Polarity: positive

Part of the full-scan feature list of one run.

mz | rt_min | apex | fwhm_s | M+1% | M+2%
524.525 | 15.69 | 4.9e1 | 10 | - | -
526.538 | 15.69 | 4.3e1 | 10 | 40 | -
609.612 | 15.69 | 3.4e1 | 5 | - | -
506.482 | 15.69 | 2.4e1 | 5 | - | -
429.424 | 15.69 | 1.9e1 | 4 | - | -
422.313 | 15.69 | 1.7e1 | 6 | - | -
584.619 | 15.69 | 1.7e1 | 4 | - | -
648.647 | 15.69 | 4.5e1 | 9 | - | -
674.664 | 15.69 | 3.0e1 | 14 | - | -
663.672 | 15.69 | 2.7e1 | 5 | - | -
542.579 | 15.69 | 2.1e1 | 7 | - | -
700.671 | 15.69 | 1.8e1 | 3 | - | -
112.088 | 15.69 | 1.7e1 | 5 | - | -
170.105 | 15.69 | 1.1e1 | 5 | - | -
721.638 | 15.69 | 9.1e0 | 5 | - | -
560.528 | 15.70 | 3.6e1 | 9 | - | -
661.665 | 15.70 | 2.6e1 | 5 | - | -
579.583 | 15.70 | 2.6e1 | 5 | - | -
468.442 | 15.70 | 2.3e1 | 6 | - | -
555.575 | 15.70 | 2.1e1 | 7 | - | -
357.275 | 15.70 | 1.9e1 | 7 | - | -
618.429 | 15.70 | 1.2e1 | 5 | - | -
694.718 | 15.71 | 1.8e1 | 7 | - | -
114.018 | 15.71 | 1.7e1 | 7 | - | -
634.636 | 15.72 | 4.9e1 | 8 | - | -
658.629 | 15.72 | 3.3e1 | 8 | - | -
690.691 | 15.72 | 2.5e1 | 4 | - | -
686.664 | 15.72 | 2.3e1 | 4 | - | -
547.508 | 15.72 | 2.1e1 | 5 | - | -
555.562 | 15.72 | 2.0e1 | 4 | - | -
627.566 | 15.72 | 1.4e1 | 3 | - | -
568.583 | 15.73 | 5.0e1 | 11 | - | -
536.531 | 15.73 | 5.0e1 | 8 | - | -
662.660 | 15.73 | 4.0e1 | 3 | - | -
591.570 | 15.73 | 4.0e1 | 7 | - | -
572.530 | 15.73 | 3.0e1 | 8 | - | -
546.510 | 15.73 | 2.8e1 | 14 | - | -
704.715 | 15.73 | 2.3e1 | 5 | - | -
680.728 | 15.73 | 2.2e1 | 5 | - | -
569.598 | 15.73 | 2.1e1 | 4 | - | -
